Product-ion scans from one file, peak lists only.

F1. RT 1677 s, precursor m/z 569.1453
125.0205 Th, 12 / 151.0003 Th, 2 / 322.0478 Th, 7 / 325.0815 Th, 7 / 373.1431 Th, 4 /
404.0914 Th, 3 / 415.1243 Th, 2 / 443.1177 Th, 32 / 444.1164 Th, 10 / 445.1212 Th, 2 /
459.1455 Th, 4 / 483.1454 Th, 6 / 525.1544 Th, 6 / 569.1451 Th, 100
